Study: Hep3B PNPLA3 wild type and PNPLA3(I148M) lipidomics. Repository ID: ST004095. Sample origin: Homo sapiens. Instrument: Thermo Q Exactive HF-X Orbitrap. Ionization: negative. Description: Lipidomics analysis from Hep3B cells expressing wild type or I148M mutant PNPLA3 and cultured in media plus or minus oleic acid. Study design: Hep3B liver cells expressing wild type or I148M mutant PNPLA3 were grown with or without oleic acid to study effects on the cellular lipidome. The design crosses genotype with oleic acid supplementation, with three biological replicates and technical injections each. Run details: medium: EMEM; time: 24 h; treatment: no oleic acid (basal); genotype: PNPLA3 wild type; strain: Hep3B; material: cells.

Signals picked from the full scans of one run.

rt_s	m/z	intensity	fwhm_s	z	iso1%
836	702.5445	9.1e4	15	-	-
836	636.5583	5.9e4	8	-	-
836	704.5470	5.8e4	10	-	-
837	749.5008	4.1e4	8	-	-
838	329.0327	1.7e5	52	-	-
838	888.6775	5.7e4	7	1	60
838	850.5586	4.9e4	30	1	47
838	1277.8103	3.0e5	6	1	77
838	378.9184	6.5e4	42	-	-
839	764.5811	2.5e5	24	1	51
839	316.9478	8.5e4	38	-	-
840	1050.6773	1.7e5	7	1	59
840	870.6223	1.2e5	39	-	-
841	271.0160	1.8e5	24	-	-
841	299.9190	1.7e5	38	-	-
841	1303.7869	1.4e5	6	1	72
841	232.9864	1.0e5	25	-	-
841	288.9365	5.4e4	40	-	-
841	1371.7733	4.5e4	5	1	75
842	228.9055	2.2e5	16	-	-
842	212.9105	1.3e5	24	-	-
842	864.6138	9.7e4	29	-	-
842	692.5456	6.9e4	7	1	56
842	216.8793	5.9e4	25	-	-
842	1341.8265	5.6e4	10	1	80
842	1097.8601	5.2e4	27	-	-
843	384.9354	1.4e5	24	-	-
843	222.8779	1.0e5	24	-	-
843	220.8772	7.5e4	32	-	-
843	219.8783	6.5e4	32	-	-
843	624.5575	4.7e4	7	-	-
843	224.8800	4.4e4	26	-	-
843	498.1534	4.0e4	18	-	-
843	202.9392	4.0e4	37	-	-
844	249.9636	2.2e5	57	1	23
844	929.6144	8.0e4	6	-	-
844	221.8785	4.1e4	9	-	-
845	862.6088	2.3e5	8	1	54
845	868.6533	1.1e5	8	1	56
845	904.6202	6.8e4	6	1	51
846	988.6942	1.6e5	7	1	63
846	310.9311	1.0e5	62	-	-
846	1150.7488	7.0e4	7	-	-
846	294.9511	5.7e4	24	-	-
847	776.5458	2.1e5	28	1	54
847	1159.7198	1.2e5	11	1	76
847	843.5924	1.0e5	24	-	-
847	742.6323	5.8e4	35	-	-
847	998.5333	4.8e4	8	-	-
848	862.5586	3.7e5	7	1	51
848	753.5769	1.5e5	13	1	50
848	685.5895	1.5e5	17	1	58
848	930.5461	1.1e5	7	1	53
848	918.6158	8.1e4	9	1	34
848	236.9299	7.4e4	47	-	-
848	862.6627	6.3e4	6	1	55
848	1292.8298	4.2e4	6	-	-
849	1126.7471	6.8e4	6	1	52
849	726.5460	6.0e4	10	1	54
849	924.5286	6.0e4	8	1	59
849	839.6100	5.7e4	31	-	-
849	446.9057	4.5e4	23	-	-
849	227.0922	4.2e4	61	-	-
850	845.5939	2.3e5	5	-	-
850	662.5735	1.8e5	6	1	38
850	730.5657	1.6e5	6	-	-
850	859.5840	1.5e5	27	1	67
850	752.5617	9.7e4	8	-	-
850	811.5817	8.4e4	28	-	-
850	407.1688	6.8e4	36	-	-
850	204.9399	6.7e4	20	-	-
850	657.4748	5.8e4	35	-	-
850	932.6391	5.4e4	13	-	-
850	737.5812	7.0e4	14	-	-
850	1291.8240	6.7e4	6	-	-
850	629.4435	5.4e4	34	1	42
850	234.9292	5.2e4	40	-	-
850	214.3739	5.2e4	8	-	-
850	959.5937	4.5e4	12	-	-
850	950.5239	4.5e4	5	-	-
851	1397.8524	3.3e5	6	1	74
851	904.5306	2.9e5	7	1	52
851	972.5178	1.1e5	7	1	58
851	778.6372	9.8e4	23	1	26
851	763.6046	9.6e4	31	-	-
851	1034.4860	6.8e4	6	1	70
851	772.5681	6.7e4	5	-	-
851	852.5181	6.3e4	6	1	84
851	1040.5042	5.3e4	9	1	65
851	774.8004	5.2e4	5	-	-
851	950.6098	4.7e4	14	-	-
851	762.3857	4.6e4	4	-	-
851	462.3227	4.0e4	36	-	-
852	898.5142	1.5e5	7	1	48
852	1351.8448	1.1e5	7	1	58
852	966.5004	8.0e4	8	1	51
852	882.5434	6.9e4	6	1	72
852	769.4765	4.1e4	4	-	-
853	1164.7626	3.5e5	7	1	60
853	1024.6615	2.7e5	8	1	59
853	845.6096	2.1e5	10	-	-
853	815.6014	2.0e5	12	-	-
853	865.5802	2.0e5	7	-	-
853	1095.8532	1.8e5	17	-	-
853	769.6245	1.3e5	14	1	50
853	485.4200	4.4e4	17	-	-
853	829.5909	4.3e4	7	-	-
854	840.6134	2.3e5	13	1	42
854	1464.8936	1.2e5	6	1	51
854	894.6273	5.6e4	5	-	-
855	897.6320	2.5e5	12	1	47
855	626.5281	1.1e5	5	1	52
855	590.5519	1.1e5	6	1	49
855	965.6195	8.3e4	4	1	44
855	653.5482	7.7e4	4	1	54
855	736.5850	7.2e4	72	-	-
855	991.6571	4.8e4	4	-	-
855	619.4346	4.7e4	7	-	-
855	935.6580	4.2e4	12	-	-
856	844.6088	3.8e5	11	-	-
856	826.6415	2.6e5	9	1	43
856	1196.7882	1.3e5	8	1	93
856	873.6227	8.9e4	13	-	-
856	750.5314	8.3e4	13	1	54
857	846.6031	1.6e5	9	1	41
857	674.4851	5.8e4	44	-	-
857	232.9309	4.8e4	28	-	-
857	665.6208	4.1e4	12	-	-
858	939.6053	1.3e5	13	1	49
858	666.5100	9.2e4	119	-	-
858	1367.8401	7.6e4	7	1	89
858	1468.8888	5.0e4	4	-	-
859	743.6055	3.1e5	19	-	-
859	906.6229	1.2e5	11	-	-
859	783.5744	1.1e5	14	-	-
859	933.5866	7.7e4	8	-	-
859	1007.5928	6.7e4	8	-	-
859	1104.5548	5.6e4	7	-	-
859	943.6269	5.1e4	10	-	-
859	547.2972	4.4e4	9	-	-
859	812.5856	4.8e4	42	-	-
859	539.5050	4.2e4	18	-	-
860	888.5739	2.3e5	7	1	51
860	397.3685	6.1e4	12	-	-
861	965.6434	2.4e5	7	1	53
861	473.2825	1.4e5	30	1	40
861	787.5314	7.6e4	5	-	-
861	496.4820	5.9e4	11	-	-
861	907.5495	5.3e4	8	-	-
861	934.5883	4.7e4	7	-	-
861	215.1285	4.0e4	11	-	-
862	908.6391	3.9e5	24	1	52
862	868.6125	2.3e5	6	1	39
862	1261.8144	2.0e5	7	1	77
862	244.9852	1.3e5	520	-	-
862	754.6209	1.0e5	6	1	60
862	936.5504	9.3e4	7	-	-
862	1010.5549	7.4e4	4	-	-
862	688.5891	7.1e4	4	-	-
862	1186.7398	6.9e4	7	-	-
862	866.6294	6.7e4	14	-	-
863	647.4662	1.2e5	223	1	46
863	1595.2012	1.0e5	17	-	-
863	994.5972	9.5e4	10	-	-
863	482.3358	7.1e4	6	-	-
863	797.5657	4.3e4	8	-	-
864	786.5276	1.6e5	9	-	-
864	942.5673	1.4e5	10	-	-
864	1559.1808	1.3e5	13	-	-
864	1647.2338	1.0e5	12	-	-
864	906.5466	8.2e4	12	-	-
865	1265.8097	1.7e5	9	1	75
865	1185.7342	1.1e5	8	-	-
865	903.6043	9.3e4	19	-	-
865	991.6347	8.4e4	7	1	69
865	1618.2545	7.4e4	7	-	-
865	221.1543	7.3e4	9	-	-
865	985.6162	6.4e4	9	-	-
865	900.5393	5.6e4	11	-	-
865	302.8274	5.6e4	12	-	-
866	818.5906	1.9e5	27	-	-
866	1138.7467	1.8e5	11	1	78
866	1594.1991	1.4e5	11	-	-
866	771.6161	8.0e4	9	-	-
866	1591.2371	7.9e4	12	1	94
866	832.1494	7.0e4	10	-	-
866	1622.2210	1.1e5	13	-	-
866	1560.1834	1.0e5	7	-	-
866	824.5822	8.5e4	17	-	-
867	1620.2148	2.5e5	16	-	-
867	744.9294	1.6e5	10	-	-
867	1558.1791	1.4e5	9	-	-
867	1555.2145	1.1e5	12	-	-
867	1644.2704	1.0e5	13	-	-
867	302.8323	1.0e5	14	-	-
867	1646.2333	7.6e4	16	-	-
867	297.1622	7.6e4	28	-	-
868	795.6363	3.2e5	19	1	59
868	214.3698	2.0e5	13	-	-
868	858.5454	1.6e5	9	1	60
868	1506.1482	1.5e5	10	1	107
868	803.5957	8.2e4	7	-	-
868	1517.1333	7.7e4	5	-	-
869	880.5302	3.7e5	10	1	55
869	1490.1159	2.8e5	7	1	109
869	963.5689	1.4e5	20	-	-
869	828.5165	1.3e5	6	-	-
869	1600.1508	1.1e5	12	1	92
869	738.6723	9.1e4	10	-	-
869	900.6462	6.5e4	20	-	-
869	636.5575	6.4e4	6	-	-
869	583.5299	5.8e4	27	-	-
870	874.5136	3.6e5	8	1	47
870	744.1693	1.4e5	7	-	-
870	796.5666	1.3e5	11	-	-
870	942.5008	1.0e5	14	-	-
870	916.5689	1.0e5	18	-	-
870	1643.2668	9.9e4	13	-	-
870	1504.1867	8.1e4	7	-	-
870	208.1518	8.0e4	18	-	-
870	208.1572	7.3e4	19	-	-
870	920.6437	6.9e4	4	-	-
870	1623.2162	6.1e4	11	-	-
871	948.5168	1.3e5	13	1	65
871	1556.2164	9.5e4	9	-	-
871	868.6114	8.5e4	6	-	-
871	208.4030	5.1e4	8	-	-
871	714.5435	4.9e4	10	-	-
872	794.6324	3.2e5	44	-	-
872	962.5660	2.3e5	20	-	-
872	612.5580	1.9e5	8	1	42
872	1621.2174	1.8e5	17	-	-
872	832.5335	1.5e5	18	2	74
872	673.4818	1.3e5	175	-	-
872	1449.8447	1.3e5	8	1	71
872	710.6504	1.1e5	18	-	-
872	841.6221	6.1e4	7	-	-
872	1031.5559	6.0e4	23	-	-
873	888.5736	2.4e5	8	1	43
873	1096.8570	1.5e5	34	-	-
873	946.5872	1.2e5	20	-	-
873	694.5997	1.2e5	4	-	-
873	680.5465	9.6e4	5	-	-
873	839.6537	8.8e4	21	1	53
873	812.5831	7.2e4	8	-	-
873	825.6487	6.8e4	8	-	-
873	939.6073	5.5e4	12	-	-
873	917.5703	5.2e4	10	-	-
873	757.6465	4.4e4	14	-	-
873	626.5474	4.2e4	7	-	-
874	968.5823	3.2e5	30	-	-
874	849.5984	1.2e5	22	-	-
874	1335.8514	7.3e4	6	-	-
874	1688.2051	7.0e4	6	-	-
874	994.5956	5.7e4	23	-	-
874	836.5420	5.1e4	10	-	-
875	1030.5528	1.1e5	26	-	-
875	1148.7680	1.0e5	5	1	84
875	850.5590	7.7e4	7	-	-
875	1037.5742	8.9e4	11	-	-
875	1097.8606	5.6e4	18	-	-
875	742.5397	5.5e4	20	-	-
875	827.5678	5.0e4	11	-	-
876	890.5941	2.6e5	12	1	66
876	1262.7581	1.1e5	6	1	74
877	969.5858	1.7e5	31	1	47
877	803.5637	5.9e4	13	-	-
877	792.5745	5.7e4	8	-	-
878	846.6003	3.2e5	7	1	52
878	688.5890	2.2e5	6	1	50
878	756.5782	1.3e5	7	1	55
878	1036.5699	1.2e5	19	-	-
878	679.5519	1.0e5	20	-	-
878	845.6086	6.1e4	5	-	-
878	1104.5570	5.3e4	18	1	73
878	629.4434	4.8e4	34	-	-
879	732.5557	1.5e5	8	1	47
879	942.5664	7.4e4	12	-	-
879	1075.8849	5.3e4	17	-	-
879	984.5563	4.7e4	14	-	-
880	1452.8936	1.0e5	8	1	85
880	767.5438	5.9e4	24	-	-
881	1099.5425	4.7e4	5	-	-
882	764.5599	1.2e5	8	1	66
882	776.6024	5.6e4	6	-	-
882	1618.2566	5.1e4	12	-	-
882	800.6135	4.6e4	11	-	-
882	750.5287	4.3e4	43	-	-
882	1178.7771	4.1e4	4	-	-
883	769.6218	2.4e5	15	1	42
883	852.6577	1.3e5	8	-	-
883	780.6374	8.3e4	6	1	37
883	708.6151	6.8e4	6	1	44
883	749.6035	4.6e4	5	-	-
883	998.5328	4.1e4	7	-	-
883	862.5585	3.2e5	7	1	58
883	894.6294	1.9e5	7	1	47
883	1164.7616	1.7e5	7	1	71
883	892.6059	1.3e5	13	1	49
883	930.5454	9.6e4	5	1	46
883	811.5822	9.3e4	37	-	-
883	789.5482	6.6e4	26	-	-
883	668.5838	5.7e4	6	-	-
883	760.5141	5.4e4	40	-	-
883	811.5346	5.0e4	31	-	-
883	669.5878	4.5e4	4	-	-
883	716.5230	4.1e4	15	-	-
884	777.6345	1.7e5	40	-	-
884	965.6203	1.3e5	17	1	49
884	650.5730	7.8e4	7	1	33
884	657.4751	7.5e4	29	-	-
884	1508.9198	6.3e4	7	1	85
884	924.5284	5.7e4	7	1	72
884	1033.6076	5.2e4	17	1	60
884	718.5624	5.1e4	5	-	-
885	1095.8531	1.8e5	40	-	-
885	799.6094	1.4e5	66	-	-
885	206.9722	1.1e5	113	-	-
885	736.5746	9.9e4	9	1	73
886	882.6239	3.1e5	17	1	47
886	1423.8275	1.3e5	6	1	98
886	1309.8366	1.1e5	13	-	-
886	1397.8519	6.8e4	7	1	71
886	959.6029	5.8e4	19	-	-
887	842.5919	3.6e5	15	1	64
887	232.9308	5.1e4	32	-	-
887	943.6261	4.8e4	12	1	65
888	625.5607	1.4e5	8	-	-
888	1168.7577	1.2e5	6	1	68
888	1136.7222	4.5e4	16	-	-
888	1317.8034	4.1e4	8	1	76
888	275.0764	4.0e4	22	-	-
889	1032.7211	2.6e5	10	1	74
889	884.6381	2.4e5	30	-	-
889	650.5171	5.3e4	34	-	-
889	960.6057	4.0e4	14	-	-
890	612.5574	1.3e5	7	1	56
890	680.5450	1.2e5	7	1	39
890	242.9944	4.0e4	30	-	-
891	692.5452	2.8e5	9	1	40
891	624.5575	2.7e5	9	-	-
891	1305.8405	1.8e5	6	1	88
891	876.6258	8.8e4	8	1	52
891	986.7157	4.7e4	9	1	46
892	1281.8405	5.5e4	6	1	72
893	300.0965	1.0e5	32	-	-
893	1310.8396	7.7e4	13	-	-
894	803.5894	1.8e5	7	-	-
894	750.5869	4.8e4	11	-	-
894	1002.7110	4.4e4	7	1	78
894	682.5987	4.2e4	5	-	-
895	802.6426	6.3e4	6	-	-
895	314.1123	4.1e4	17	-	-
896	595.3258	5.1e4	9	-	-
896	658.4777	4.1e4	22	-	-
897	676.5890	2.0e5	7	1	48
897	1314.7528	1.1e5	7	1	83
897	216.8792	7.8e4	23	-	-
897	219.8783	7.5e4	28	-	-
897	1219.8047	6.0e4	11	1	84
897	1308.7368	4.3e4	5	1	52
898	1132.7717	2.0e5	6	1	61
898	222.8778	1.4e5	22	-	-
898	1168.7523	1.2e5	6	-	-
898	875.6867	1.1e5	14	1	69
898	407.1688	7.7e4	28	-	-
898	1038.6778	7.3e4	8	1	56
898	224.8800	6.4e4	19	-	-
898	1170.7527	5.8e4	6	-	-
898	648.4697	5.2e4	115	-	-
898	221.8785	5.2e4	29	-	-
898	1382.7398	4.3e4	5	1	59
899	866.5911	2.6e5	12	1	55
899	820.6105	1.6e5	15	1	57
899	204.9400	7.0e4	18	-	-
899	230.9314	4.4e4	22	-	-
900	860.5903	7.9e4	16	-	-
900	866.6306	6.7e4	19	-	-
900	218.8776	4.5e4	26	-	-
900	839.6178	4.4e4	16	-	-
900	778.6372	9.4e4	38	-	-
900	220.8772	8.3e4	22	-	-
901	892.6074	1.0e5	10	-	-
901	706.5999	4.2e4	5	-	-
901	825.6358	4.0e4	14	-	-
902	872.6837	3.0e5	6	1	58
902	838.5586	2.2e5	11	1	51
902	859.5871	9.9e4	24	-	-
902	774.5875	7.4e4	6	1	47
902	906.5469	6.5e4	9	1	59
903	782.5708	5.8e4	10	-	-
903	940.6714	5.4e4	5	1	81
903	1047.6226	4.7e4	18	1	59
904	1161.7354	1.7e5	12	1	66
904	783.6367	1.1e5	17	-	-
905	1381.8571	3.6e5	7	1	76
905	911.6484	2.7e5	17	1	50
905	979.6351	7.8e4	19	1	70
905	751.5149	4.9e4	5	-	-
906	1449.8458	7.7e4	7	1	68
